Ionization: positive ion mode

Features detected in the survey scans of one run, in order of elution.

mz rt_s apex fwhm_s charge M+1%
789.292 251 2.0e4 2 - -
568.088 251 2.0e4 2 - -
562.207 251 1.9e4 2 - -
576.350 251 1.9e4 2 - -
571.789 251 1.9e4 1 - -
664.744 251 1.8e4 1 - -
668.409 251 1.8e4 2 3 187
788.297 251 1.8e4 2 - -
567.786 251 1.8e4 2 - -
565.783 251 1.7e4 2 - -
575.358 251 1.6e4 2 - -
790.077 251 1.5e4 2 - -
575.643 251 3.9e4 2 - -
667.097 251 3.7e4 2 - -
574.790 251 3.5e4 2 - -
581.928 251 3.5e4 2 - -
797.895 251 2.6e4 2 - -
576.488 251 2.6e4 2 - -
666.927 251 2.5e4 2 3 114
578.789 251 2.5e4 2 - -
582.221 251 2.4e4 2 - -
796.901 251 2.3e4 2 - -
575.219 251 2.3e4 2 - -
806.700 251 2.2e4 2 - -
572.643 251 2.2e4 2 - -
576.634 251 2.1e4 2 - -
666.750 251 2.1e4 1 - -
981.850 251 2.0e4 2 - -
668.250 251 2.0e4 2 3 145
991.363 251 2.0e4 2 2 72
675.600 251 2.0e4 2 - -
992.857 251 1.9e4 2 - -
992.605 251 1.9e4 2 2 78
991.617 251 1.9e4 2 - -
797.101 251 1.8e4 1 - -
798.091 251 1.8e4 2 - -
669.246 251 1.8e4 1 - -
796.700 251 1.8e4 2 - -
662.232 251 1.7e4 2 - -
798.886 251 1.7e4 2 - -
798.685 251 1.6e4 2 - -
657.567 251 1.6e4 2 - -
580.945 251 1.5e4 2 - -
671.753 251 1.5e4 2 - -
679.395 251 1.4e4 2 - -
581.362 252 3.9e4 2 1 52
575.790 252 3.8e4 2 - -
582.073 252 3.8e4 2 - -
588.508 252 3.1e4 2 - -
587.802 252 3.1e4 2 - -
588.363 252 3.0e4 2 - -
581.790 252 3.0e4 2 - -
588.223 252 3.0e4 2 - -
674.261 252 2.9e4 2 3 97
675.916 252 2.8e4 2 3 80
681.602 252 2.8e4 2 2 58
581.509 252 2.7e4 2 - -
575.927 252 2.6e4 3 - -
575.502 252 2.5e4 2 - -
581.091 252 2.3e4 2 - -
806.500 252 2.3e4 2 - -
805.705 252 2.0e4 2 - -
674.920 252 1.9e4 2 - -
672.242 252 1.8e4 2 - -
805.501 252 1.8e4 2 - -
579.636 252 1.8e4 2 - -
588.796 252 1.8e4 2 - -
580.801 252 1.8e4 2 - -
580.513 252 1.6e4 2 - -
805.909 252 1.6e4 1 - -
674.101 252 1.6e4 2 3 168
816.493 252 1.4e4 2 - -
807.687 252 1.3e4 2 - -
585.642 252 1.2e4 2 - -
806.301 252 1.2e4 2 - -
272.936 252 1.0e4 2 - -
593.802 252 3.8e4 2 - -
587.514 252 3.7e4 2 - -
682.425 252 3.4e4 2 3 91
593.951 252 3.3e4 2 - -
594.659 252 3.0e4 2 - -
689.765 252 3.0e4 2 - -
581.225 252 3.0e4 2 - -
586.948 252 2.8e4 2 - -
594.799 252 2.6e4 2 - -
689.929 252 2.6e4 2 - -
681.763 252 2.4e4 2 3 67
586.802 252 2.4e4 2 - -
690.758 252 2.1e4 2 - -
593.100 252 2.1e4 2 - -
600.373 252 2.0e4 2 - -
690.594 252 2.0e4 2 - -
588.080 252 2.0e4 2 - -
587.367 252 1.9e4 2 - -
587.098 252 1.9e4 2 - -
689.109 252 1.9e4 2 2 78
589.074 252 1.8e4 2 - -
587.950 252 1.8e4 2 - -
681.933 252 1.6e4 2 3 147
814.308 252 1.5e4 2 - -
593.249 252 1.4e4 2 - -
595.495 252 1.3e4 2 - -
589.639 252 1.2e4 2 - -
815.104 252 1.2e4 2 - -
833.118 252 1.1e4 2 - -
825.100 252 1.1e4 2 - -
823.517 252 1.1e4 1 - -
598.498 252 1.0e4 1 - -
594.651 252 2.8e4 3 - -
600.803 252 2.8e4 2 - -
697.268 252 2.7e4 2 2 47
600.235 252 2.4e4 2 - -
697.097 252 2.1e4 2 3 69
600.654 252 2.0e4 2 - -
593.661 252 2.0e4 2 - -
599.952 252 1.9e4 2 - -
601.648 252 1.9e4 2 - -
599.670 252 1.8e4 2 - -
597.656 252 1.7e4 2 - -
824.505 252 1.5e4 2 - -
595.224 252 1.5e4 2 - -
599.526 252 1.5e4 2 - -
600.521 252 1.5e4 2 - -
592.953 252 1.4e4 2 - -
605.669 252 1.3e4 2 - -
705.263 252 1.3e4 2 - -
696.614 252 1.3e4 2 - -
696.441 252 1.3e4 2 - -
599.808 252 1.3e4 2 - -
703.620 252 1.2e4 2 - -
697.924 252 1.2e4 1 - -
599.381 252 1.1e4 1 - -
688.766 252 1.1e4 1 - -
609.659 252 1.1e4 2 - -
696.934 252 1.1e4 2 2 132
604.080 252 1.0e4 2 - -
694.261 252 9.1e3 1 - -
606.525 253 2.4e4 2 - -
600.943 253 2.2e4 2 - -
606.378 253 2.1e4 2 - -
607.089 253 1.9e4 2 - -
605.818 253 1.7e4 1 - -
607.230 253 1.7e4 2 - -
613.665 253 1.5e4 2 - -
613.380 253 1.5e4 2 - -
606.947 253 1.5e4 2 - -
704.437 253 1.5e4 2 3 89
704.271 253 1.4e4 2 3 117
711.942 253 1.4e4 2 2 65
606.809 253 1.4e4 2 - -
605.960 253 1.3e4 2 - -
607.942 253 1.2e4 1 - -
703.778 253 1.2e4 2 - -
606.240 253 1.1e4 1 - -
597.497 253 1.1e4 2 - -
712.604 253 9.6e3 2 3 70
841.718 253 9.5e3 2 - -
712.108 253 8.7e3 2 3 104
831.920 253 8.6e3 2 - -
613.108 253 8.6e3 2 - -
840.923 253 8.5e3 2 - -
604.648 253 8.4e3 1 - -
231.907 253 7.1e3 8 - -
840.728 253 6.7e3 1 - -
608.501 253 6.6e3 1 - -
602.348 253 6.4e3 2 - -
612.814 253 2.5e4 2 - -
612.672 253 2.0e4 2 - -
613.521 253 1.6e4 2 - -
619.671 253 1.6e4 1 - -
619.814 253 1.5e4 2 - -
711.774 253 1.4e4 2 - -
611.967 253 1.4e4 2 - -
719.285 253 1.2e4 2 - -
612.116 253 1.1e4 2 - -
625.395 253 1.0e4 2 - -
619.523 253 1.0e4 2 - -
626.097 253 9.1e3 2 - -
471.184 253 8.6e3 2 - -
614.087 253 8.4e3 1 - -
720.276 253 8.0e3 1 - -
612.262 253 7.9e3 1 - -
849.531 253 6.1e3 1 - -
614.507 253 5.7e3 1 - -
619.101 253 1.4e4 2 - -
618.817 253 1.1e4 2 - -
625.964 253 1.0e4 2 - -
631.823 253 1.0e4 2 - -
625.820 253 9.4e3 2 - -
624.826 253 7.9e3 2 - -
718.627 253 7.6e3 1 - -
620.661 253 7.3e3 2 - -
726.458 253 7.1e3 1 - -
631.972 253 7.0e3 2 - -
624.539 253 7.0e3 2 - -
618.679 253 6.7e3 2 - -
720.108 253 6.5e3 1 - -
860.510 253 4.2e3 2 - -
618.958 254 1.6e4 2 - -
625.532 254 1.1e4 2 - -
